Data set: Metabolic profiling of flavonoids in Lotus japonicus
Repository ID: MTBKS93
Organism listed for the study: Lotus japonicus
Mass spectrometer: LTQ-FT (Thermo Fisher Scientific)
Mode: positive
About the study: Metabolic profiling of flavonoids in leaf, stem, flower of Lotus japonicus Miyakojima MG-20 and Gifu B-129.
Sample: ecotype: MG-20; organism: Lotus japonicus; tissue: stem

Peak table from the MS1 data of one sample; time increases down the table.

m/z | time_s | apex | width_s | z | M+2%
266.232 | 2388 | 3.5e4 | 8 | - | -
609.268 | 2388 | 1.8e4 | 12 | - | -
453.175 | 2390 | 1.6e4 | 8 | - | -
570.325 | 2390 | 1.4e4 | 10 | - | -
695.292 | 2390 | 1.4e4 | 9 | - | -
697.307 | 2391 | 1.9e4 | 10 | - | -
540.612 | 2391 | 1.5e4 | 6 | - | -
1253.615 | 2393 | 5.0e4 | 11 | 1 | -
959.520 | 2394 | 2.0e4 | 13 | 1 | -
377.041 | 2395 | 5.3e4 | 3 | - | -
551.334 | 2395 | 3.6e4 | 4 | - | -
266.232 | 2395 | 4.2e4 | 13 | 1 | -
380.032 | 2395 | 2.1e4 | 11 | - | -
1139.605 | 2396 | 3.6e4 | 5 | - | -
561.832 | 2396 | 3.0e4 | 275 | - | -
378.035 | 2397 | 5.8e4 | 4 | 1 | -
562.843 | 2397 | 1.7e4 | 67 | 2 | -
304.641 | 2397 | 1.5e4 | 51 | - | -
249.206 | 2399 | 3.7e4 | 17 | - | -
393.115 | 2400 | 3.7e4 | 4 | - | -
945.505 | 2401 | 2.3e4 | 11 | - | -
1239.600 | 2402 | 6.3e4 | 9 | 1 | 25
378.035 | 2402 | 6.2e4 | 5 | - | -
271.188 | 2402 | 2.5e4 | 5 | - | -
610.269 | 2402 | 8.3e4 | 3 | - | -
649.268 | 2402 | 3.2e4 | 9 | 1 | -
500.176 | 2402 | 1.9e4 | 9 | - | -
627.286 | 2402 | 1.5e4 | 6 | - | -
376.038 | 2403 | 7.0e4 | 26 | - | -
644.312 | 2403 | 4.9e4 | 10 | 1 | -
562.334 | 2403 | 1.8e4 | 5 | 2 | -
380.033 | 2404 | 3.9e4 | 7 | - | -
393.115 | 2406 | 5.4e4 | 10 | 1 | -
848.297 | 2406 | 3.9e4 | 13 | 1 | -
249.206 | 2406 | 3.5e4 | 5 | 1 | -
1120.688 | 2407 | 2.3e4 | 2 | - | -
271.188 | 2407 | 2.3e4 | 6 | - | -
1004.506 | 2407 | 1.5e4 | 7 | 1 | -
757.274 | 2407 | 1.3e4 | 11 | - | -
756.271 | 2409 | 3.2e4 | 11 | - | -
1123.639 | 2410 | 8.6e4 | 9 | - | -
266.232 | 2410 | 4.2e4 | 9 | - | -
480.982 | 2411 | 1.5e4 | 3 | - | -
550.848 | 2412 | 1.9e4 | 55 | - | -
378.130 | 2414 | 1.8e4 | 15 | - | -
540.612 | 2417 | 1.4e4 | 8 | - | -
271.188 | 2418 | 2.3e4 | 4 | - | -
378.035 | 2419 | 5.9e4 | 5 | - | -
1162.249 | 2419 | 1.5e4 | 9 | 1 | -
668.230 | 2420 | 5.2e4 | 13 | 1 | -
550.168 | 2420 | 2.3e4 | 12 | 2 | -
1109.570 | 2421 | 2.0e4 | 4 | - | -
1122.317 | 2421 | 6.3e4 | 11 | 1 | 19
249.206 | 2421 | 3.9e4 | 15 | - | -
633.179 | 2421 | 3.5e4 | 11 | 1 | -
1117.361 | 2422 | 2.7e4 | 11 | - | -
976.365 | 2422 | 1.4e4 | 11 | - | -
611.197 | 2423 | 3.6e4 | 12 | 1 | -
271.188 | 2423 | 2.8e4 | 10 | - | -
1219.469 | 2423 | 1.5e4 | 11 | 1 | -
533.129 | 2424 | 1.5e4 | 9 | - | -
629.227 | 2425 | 5.3e4 | 11 | - | -
1119.684 | 2425 | 1.3e4 | 7 | - | -
1126.644 | 2426 | 3.6e4 | 2 | - | -
376.038 | 2426 | 6.3e4 | 23 | - | -
378.035 | 2426 | 6.3e4 | 10 | - | -
266.232 | 2426 | 4.1e4 | 6 | 1 | -
366.172 | 2427 | 7.5e4 | 3 | - | -
1118.359 | 2427 | 7.2e4 | 3 | - | -
818.914 | 2427 | 2.5e4 | 5 | - | -
810.394 | 2427 | 6.4e4 | 3 | - | -
478.988 | 2427 | 2.0e4 | 5 | - | -
366.176 | 2429 | 3.4e4 | 6 | - | -
235.180 | 2430 | 1.6e4 | 5 | - | -
367.179 | 2430 | 1.5e4 | 4 | - | -
366.176 | 2432 | 3.1e4 | 4 | - | -
982.355 | 2432 | 1.6e4 | 11 | 1 | -
449.108 | 2432 | 1.4e4 | 10 | - | -
378.035 | 2433 | 7.1e4 | 7 | - | -
816.958 | 2433 | 2.7e4 | 5 | - | -
540.609 | 2434 | 2.2e4 | 3 | - | -
551.343 | 2434 | 2.0e4 | 3 | - | -
266.232 | 2434 | 4.0e4 | 8 | - | -
1107.557 | 2435 | 2.1e4 | 10 | 1 | -
1126.644 | 2436 | 5.9e4 | 4 | - | -
249.206 | 2437 | 4.1e4 | 8 | - | -
266.232 | 2437 | 3.6e4 | 8 | 1 | -
380.032 | 2438 | 2.0e4 | 15 | 1 | -
720.289 | 2439 | 3.4e4 | 10 | - | -
271.188 | 2440 | 2.9e4 | 8 | - | -
810.392 | 2441 | 6.9e4 | 3 | - | -
844.235 | 2441 | 1.8e4 | 3 | - | -
1342.625 | 2441 | 2.8e4 | 13 | - | -
1101.655 | 2441 | 2.3e4 | 14 | - | -
1140.620 | 2442 | 3.5e4 | 4 | - | -
1141.654 | 2442 | 2.5e4 | 4 | - | -
1121.731 | 2442 | 1.5e4 | 19 | - | -
378.035 | 2442 | 5.8e4 | 7 | - | -
844.265 | 2442 | 4.4e4 | 10 | 1 | 17
961.527 | 2442 | 3.7e4 | 11 | - | -
1349.133 | 2442 | 2.2e4 | 7 | - | -
235.180 | 2442 | 1.4e4 | 7 | - | -
981.502 | 2442 | 1.7e4 | 12 | - | -
1361.597 | 2443 | 4.3e4 | 12 | - | -
681.303 | 2443 | 1.9e4 | 10 | - | -
813.463 | 2443 | 1.9e4 | 10 | 1 | -
1193.556 | 2443 | 1.6e4 | 9 | - | -
527.222 | 2443 | 4.2e4 | 3 | - | -
721.291 | 2443 | 2.8e4 | 3 | - | -
249.206 | 2444 | 3.6e4 | 5 | - | -
669.810 | 2444 | 3.0e4 | 11 | 2 | -
678.825 | 2444 | 3.0e4 | 10 | 2 | -
479.761 | 2444 | 1.9e4 | 11 | 2 | -
1348.128 | 2444 | 1.8e4 | 8 | 2 | -
689.787 | 2444 | 1.3e4 | 11 | - | -
1139.608 | 2444 | 3.7e4 | 3 | - | -
1362.601 | 2445 | 2.9e4 | 13 | 1 | -
1340.118 | 2445 | 2.0e4 | 9 | 1 | -
610.270 | 2445 | 5.7e4 | 3 | - | -
665.282 | 2446 | 8.9e4 | 12 | 1 | -
689.285 | 2446 | 1.9e4 | 9 | - | -
681.804 | 2446 | 1.4e4 | 10 | - | -
681.276 | 2447 | 1.6e4 | 13 | - | -
271.188 | 2448 | 3.0e4 | 6 | - | -
272.190 | 2448 | 3.3e4 | 3 | - | -
818.912 | 2448 | 1.8e4 | 5 | - | -
376.038 | 2451 | 6.7e4 | 22 | - | -
271.188 | 2451 | 2.5e4 | 4 | - | -
990.527 | 2451 | 1.8e4 | 9 | - | -
1267.632 | 2452 | 5.6e4 | 14 | 1 | 27
943.525 | 2452 | 1.3e4 | 12 | 1 | -
561.832 | 2453 | 3.2e4 | 223 | - | -
787.208 | 2453 | 2.6e4 | 10 | 1 | -
550.848 | 2453 | 2.1e4 | 30 | 1 | -
697.308 | 2453 | 2.1e4 | 11 | - | -
570.324 | 2454 | 2.7e4 | 3 | - | -
266.232 | 2455 | 3.7e4 | 11 | - | -
377.041 | 2455 | 1.5e4 | 101 | - | -
1325.600 | 2457 | 7.2e4 | 11 | 1 | 32
249.206 | 2457 | 3.8e4 | 6 | - | -
378.035 | 2458 | 6.5e4 | 20 | - | -
945.505 | 2458 | 4.4e4 | 11 | 1 | -
1139.615 | 2458 | 3.1e4 | 3 | - | -
609.268 | 2460 | 2.0e4 | 27 | - | -
304.641 | 2460 | 1.3e4 | 7 | - | -
760.323 | 2461 | 2.2e4 | 11 | - | -
380.032 | 2461 | 2.1e4 | 37 | - | -
266.232 | 2462 | 3.7e4 | 10 | - | -
612.203 | 2462 | 3.3e4 | 11 | - | -
271.188 | 2462 | 2.8e4 | 17 | - | -
1101.655 | 2463 | 2.1e4 | 4 | - | -
666.285 | 2463 | 1.6e4 | 13 | - | -
810.393 | 2463 | 1.4e4 | 20 | - | -
629.230 | 2465 | 1.9e4 | 8 | 1 | -
613.204 | 2468 | 1.6e4 | 3 | - | -
249.206 | 2469 | 3.7e4 | 19 | - | -
374.565 | 2469 | 1.4e4 | 117 | - | -
667.296 | 2470 | 3.4e4 | 10 | - | -
811.920 | 2470 | 3.0e4 | 5 | - | -
634.185 | 2470 | 1.7e4 | 3 | - | -
816.957 | 2471 | 1.9e4 | 3 | - | -
271.188 | 2471 | 2.5e4 | 8 | - | -
1101.655 | 2471 | 2.2e4 | 8 | - | -
540.612 | 2471 | 1.4e4 | 4 | - | -
376.038 | 2472 | 6.0e4 | 10 | - | -
379.038 | 2473 | 4.0e4 | 3 | - | -
476.249 | 2474 | 2.9e4 | 10 | - | -
1140.654 | 2474 | 6.1e4 | 36 | - | -
1127.688 | 2474 | 1.9e4 | 7 | - | -
946.508 | 2477 | 1.8e4 | 11 | - | -
304.641 | 2477 | 1.5e4 | 30 | - | -
641.280 | 2477 | 1.4e4 | 9 | - | -
250.209 | 2477 | 3.8e4 | 4 | - | -
410.143 | 2477 | 1.8e4 | 2 | - | -
818.914 | 2477 | 1.6e4 | 4 | - | -
697.308 | 2478 | 2.9e4 | 10 | - | -
1325.600 | 2479 | 4.5e4 | 12 | 1 | 27
536.234 | 2479 | 3.2e4 | 12 | - | -
1002.381 | 2479 | 2.2e4 | 11 | 1 | -
1347.582 | 2479 | 1.6e4 | 8 | - | -
249.206 | 2480 | 4.3e4 | 5 | - | -
271.188 | 2480 | 2.9e4 | 9 | - | -
945.505 | 2480 | 3.7e4 | 11 | - | -
235.180 | 2480 | 1.7e4 | 6 | - | -
374.557 | 2480 | 1.6e4 | 241 | - | -
374.561 | 2480 | 1.3e4 | 210 | - | -
1103.666 | 2481 | 2.0e4 | 6 | - | -
266.232 | 2481 | 3.7e4 | 6 | 1 | -
519.207 | 2481 | 2.3e4 | 11 | - | -
1339.615 | 2483 | 1.3e4 | 10 | - | -
249.206 | 2484 | 3.9e4 | 4 | - | -
550.848 | 2484 | 2.0e4 | 17 | - | -
380.032 | 2484 | 1.9e4 | 6 | - | -
235.180 | 2484 | 1.5e4 | 3 | - | -
376.038 | 2486 | 6.4e4 | 14 | - | -
1109.661 | 2487 | 2.1e4 | 3 | - | -
266.232 | 2487 | 3.5e4 | 4 | - | -
771.213 | 2488 | 2.1e4 | 12 | - | -
665.281 | 2488 | 1.4e4 | 12 | - | -
380.032 | 2490 | 6.3e4 | 3 | - | -
821.406 | 2490 | 1.9e4 | 3 | - | -
378.035 | 2491 | 6.6e4 | 32 | - | -
668.301 | 2491 | 4.0e4 | 10 | - | -
689.279 | 2492 | 1.8e4 | 9 | - | -
1102.659 | 2492 | 1.5e4 | 12 | - | -
235.180 | 2492 | 1.5e4 | 4 | - | -
990.526 | 2493 | 1.6e4 | 10 | 1 | -
810.388 | 2493 | 7.1e4 | 3 | 1 | -
249.206 | 2494 | 3.7e4 | 5 | - | -
540.610 | 2495 | 5.2e4 | 3 | - | -
266.232 | 2495 | 4.2e4 | 17 | - | -
1006.355 | 2495 | 2.0e4 | 12 | - | -
972.320 | 2495 | 1.6e4 | 13 | - | -
550.848 | 2496 | 2.0e4 | 11 | - | -
816.967 | 2497 | 1.7e4 | 6 | - | -
971.317 | 2497 | 3.2e4 | 11 | - | -
249.206 | 2500 | 4.1e4 | 11 | 1 | -
304.641 | 2500 | 1.6e4 | 18 | - | -
851.316 | 2505 | 1.5e4 | 9 | - | -
705.237 | 2506 | 2.4e4 | 7 | - | -
700.281 | 2507 | 7.2e4 | 11 | 1 | -
850.312 | 2508 | 3.6e4 | 14 | - | -
815.275 | 2508 | 2.5e4 | 13 | - | -
266.232 | 2510 | 3.5e4 | 4 | - | -
378.035 | 2511 | 6.2e4 | 8 | - | -
1101.655 | 2511 | 2.2e4 | 4 | - | -
1140.756 | 2512 | 1.4e4 | 4 | - | -
1042.391 | 2513 | 7.5e4 | 14 | - | -
235.180 | 2513 | 1.4e4 | 5 | - | -
1047.347 | 2514 | 3.2e4 | 15 | 1 | -
562.362 | 2516 | 1.4e4 | 5 | - | -
1043.394 | 2516 | 4.2e4 | 14 | 1 | -
266.232 | 2517 | 4.1e4 | 11 | - | -
380.032 | 2517 | 2.2e4 | 16 | - | -
540.612 | 2517 | 1.6e4 | 3 | - | -
1007.354 | 2518 | 4.4e4 | 14 | 1 | 18
271.188 | 2518 | 2.6e4 | 9 | - | -
685.833 | 2518 | 2.5e4 | 8 | - | -
989.343 | 2518 | 2.1e4 | 14 | 1 | -
235.180 | 2518 | 1.5e4 | 5 | - | -
376.038 | 2519 | 6.4e4 | 4 | - | -
943.526 | 2519 | 3.8e4 | 11 | 1 | -
249.206 | 2520 | 4.3e4 | 18 | - | -
1353.631 | 2521 | 7.8e4 | 12 | 1 | 26
459.222 | 2521 | 2.8e4 | 10 | - | -
550.848 | 2521 | 1.9e4 | 20 | - | -
686.335 | 2522 | 2.8e4 | 8 | - | -
235.180 | 2522 | 1.8e4 | 5 | - | -
635.188 | 2522 | 3.2e4 | 10 | - | -
609.269 | 2523 | 1.9e4 | 12 | - | -
562.843 | 2523 | 1.6e4 | 86 | - | -
207.161 | 2523 | 8.1e4 | 4 | - | -
478.986 | 2523 | 3.1e4 | 3 | - | -
380.027 | 2524 | 4.3e4 | 4 | - | -
674.117 | 2525 | 1.8e4 | 11 | - | -
306.101 | 2525 | 1.5e4 | 6 | - | -
812.425 | 2525 | 1.6e4 | 3 | - | -
634.185 | 2526 | 7.3e4 | 12 | - | -
1120.728 | 2526 | 4.7e4 | 347 | - | -
378.035 | 2526 | 6.3e4 | 12 | - | -
271.188 | 2527 | 2.5e4 | 8 | - | -
594.193 | 2527 | 2.2e4 | 12 | - | -
306.102 | 2527 | 1.7e4 | 5 | - | -
629.217 | 2528 | 1.3e4 | 4 | - | -
1102.667 | 2529 | 7.9e4 | 2 | - | -
613.207 | 2529 | 7.0e4 | 9 | - | -
380.032 | 2529 | 6.7e4 | 4 | - | -
559.362 | 2529 | 1.8e4 | 226 | - | -
714.224 | 2529 | 1.4e4 | 11 | - | -
634.175 | 2530 | 6.3e4 | 4 | - | -
378.035 | 2531 | 6.8e4 | 10 | - | -
249.206 | 2531 | 4.0e4 | 8 | - | -
641.207 | 2531 | 2.8e4 | 11 | - | -
656.168 | 2532 | 1.4e4 | 5 | - | -
235.180 | 2532 | 1.5e4 | 4 | - | -
570.323 | 2534 | 1.9e4 | 3 | - | -
249.206 | 2535 | 3.7e4 | 7 | - | -
377.041 | 2536 | 1.6e4 | 14 | - | -
738.297 | 2536 | 1.4e4 | 9 | 1 | -
266.232 | 2537 | 4.4e4 | 22 | - | -
570.239 | 2539 | 1.6e4 | 4 | - | -
378.035 | 2541 | 5.5e4 | 4 | - | -
688.242 | 2542 | 2.3e4 | 15 | 1 | -
249.206 | 2544 | 4.0e4 | 14 | - | -
562.334 | 2544 | 2.2e4 | 141 | 2 | -
304.641 | 2544 | 1.5e4 | 32 | 2 | -
540.616 | 2545 | 5.2e4 | 3 | - | -
379.040 | 2545 | 4.3e4 | 3 | - | -
271.188 | 2545 | 2.3e4 | 8 | - | -
551.344 | 2548 | 2.9e4 | 3 | - | -
266.232 | 2548 | 3.8e4 | 6 | - | -
271.188 | 2549 | 2.4e4 | 5 | - | -
1109.661 | 2550 | 1.7e4 | 7 | - | -
570.326 | 2550 | 1.4e4 | 3 | - | -
816.958 | 2551 | 3.1e4 | 3 | - | -
235.180 | 2553 | 1.6e4 | 4 | - | -
634.301 | 2555 | 3.1e4 | 12 | - | -
883.360 | 2555 | 2.2e4 | 11 | 1 | -
1289.577 | 2556 | 6.0e4 | 13 | 1 | 30
266.232 | 2556 | 4.1e4 | 7 | - | -
689.279 | 2556 | 2.0e4 | 6 | - | -
1121.536 | 2556 | 1.7e4 | 12 | 1 | -
486.751 | 2556 | 1.7e4 | 13 | - | -
235.180 | 2556 | 1.6e4 | 3 | - | -
610.276 | 2556 | 6.5e4 | 3 | - | -
1268.548 | 2557 | 3.3e4 | 11 | 1 | -
633.799 | 2557 | 4.9e4 | 12 | 1 | -
633.788 | 2557 | 1.8e4 | 13 | 2 | -
810.389 | 2558 | 8.5e4 | 3 | - | -
729.214 | 2558 | 2.0e4 | 2 | - | -
676.126 | 2558 | 1.6e4 | 3 | - | -
1135.553 | 2558 | 4.9e4 | 12 | 1 | 29
827.442 | 2559 | 2.5e4 | 11 | - | -
1076.527 | 2559 | 1.9e4 | 11 | - | -
653.275 | 2559 | 1.8e4 | 8 | - | -
817.989 | 2559 | 1.8e4 | 73 | - | -
1122.576 | 2559 | 1.7e4 | 13 | - | -
1102.658 | 2559 | 1.6e4 | 7 | - | -
1105.542 | 2560 | 2.3e4 | 13 | - | -
1276.604 | 2560 | 2.1e4 | 13 | 1 | -
377.041 | 2560 | 1.4e4 | 8 | - | -
818.953 | 2561 | 2.4e4 | 4 | - | -
480.984 | 2561 | 2.1e4 | 3 | - | -
266.232 | 2561 | 3.9e4 | 10 | 1 | -
609.268 | 2561 | 2.0e4 | 9 | - | -
471.347 | 2561 | 1.4e4 | 11 | - | -
1275.598 | 2562 | 2.9e4 | 12 | - | -
626.809 | 2562 | 2.1e4 | 12 | 2 | -
235.180 | 2562 | 1.4e4 | 7 | - | -
894.375 | 2563 | 6.2e4 | 11 | - | -
959.521 | 2563 | 4.9e4 | 12 | 1 | 15
1121.573 | 2563 | 3.5e4 | 12 | - | -
815.991 | 2563 | 1.8e4 | 111 | - | -
899.330 | 2563 | 1.5e4 | 13 | - | -
859.338 | 2564 | 7.1e4 | 12 | 1 | 19
895.379 | 2565 | 3.0e4 | 11 | - | -
376.038 | 2566 | 7.4e4 | 52 | - | -
670.234 | 2566 | 6.1e4 | 11 | 1 | -
1261.462 | 2566 | 1.5e4 | 2 | - | -
378.035 | 2568 | 6.4e4 | 22 | - | -
380.031 | 2568 | 6.2e4 | 5 | - | -
249.206 | 2569 | 4.2e4 | 5 | - | -
1101.655 | 2569 | 2.1e4 | 6 | - | -
480.986 | 2569 | 2.9e4 | 3 | - | -
1240.630 | 2570 | 3.4e4 | 11 | - | -
1260.606 | 2571 | 3.8e4 | 12 | - | -
1246.135 | 2571 | 1.6e4 | 9 | 2 | -
611.287 | 2571 | 1.9e4 | 21 | - | -
618.812 | 2572 | 5.0e4 | 12 | 2 | -
1238.122 | 2572 | 2.7e4 | 8 | 1 | -
618.802 | 2572 | 2.1e4 | 11 | 2 | -
1091.563 | 2572 | 2.1e4 | 13 | 1 | -
1259.603 | 2572 | 5.9e4 | 11 | - | -
887.365 | 2572 | 5.8e4 | 12 | - | -
944.529 | 2572 | 4.7e4 | 14 | 1 | -
1247.137 | 2572 | 1.9e4 | 8 | - | -
235.180 | 2572 | 1.6e4 | 10 | - | -
1249.113 | 2572 | 1.4e4 | 7 | - | -
886.336 | 2572 | 1.3e4 | 7 | - | -
1075.568 | 2573 | 4.2e4 | 13 | 1 | 25
379.037 | 2574 | 3.2e4 | 3 | - | -
1429.219 | 2574 | 1.5e4 | 4 | - | -
266.232 | 2574 | 4.5e4 | 9 | - | -
610.275 | 2575 | 6.1e4 | 4 | - | -
888.368 | 2575 | 1.8e4 | 10 | - | -
1256.459 | 2577 | 1.3e4 | 12 | 1 | -
1253.581 | 2578 | 1.7e4 | 9 | - | -
551.855 | 2579 | 1.8e4 | 4 | - | -
810.387 | 2580 | 5.4e4 | 3 | - | -
1108.561 | 2581 | 1.9e4 | 13 | - | -
570.326 | 2581 | 1.5e4 | 8 | - | -
378.035 | 2583 | 6.3e4 | 15 | - | -
1107.558 | 2583 | 3.0e4 | 12 | - | -
1224.608 | 2583 | 1.8e4 | 11 | 1 | -
1240.603 | 2583 | 1.5e4 | 8 | - | -
271.188 | 2587 | 2.4e4 | 8 | - | -
458.210 | 2587 | 3.0e4 | 10 | - | -
479.189 | 2589 | 7.1e4 | 7 | 1 | -
1126.640 | 2589 | 3.9e4 | 8 | - | -
235.180 | 2589 | 1.6e4 | 4 | - | -
304.641 | 2589 | 1.4e4 | 18 | 2 | -
474.233 | 2590 | 5.4e4 | 12 | 1 | -
249.206 | 2591 | 4.4e4 | 29 | 1 | -
562.334 | 2591 | 2.1e4 | 64 | - | -
1042.391 | 2591 | 1.3e4 | 15 | - | -
376.038 | 2594 | 6.9e4 | 27 | - | -
266.232 | 2594 | 3.9e4 | 18 | - | -
1114.502 | 2595 | 3.3e4 | 5 | - | -
377.043 | 2595 | 4.0e4 | 3 | - | -
929.511 | 2598 | 4.6e4 | 14 | 1 | -
783.453 | 2598 | 4.5e4 | 12 | - | -
1103.559 | 2598 | 3.1e4 | 12 | - | -
1102.659 | 2598 | 1.7e4 | 8 | - | -
235.180 | 2598 | 1.5e4 | 4 | - | -
1109.595 | 2598 | 2.2e4 | 10 | - | -
1135.549 | 2598 | 1.9e4 | 4 | - | -
1114.548 | 2599 | 6.6e4 | 19 | - | -
585.772 | 2599 | 2.0e4 | 16 | - | -
1111.041 | 2599 | 2.0e4 | 14 | 2 | -
753.478 | 2599 | 1.6e4 | 12 | - | -
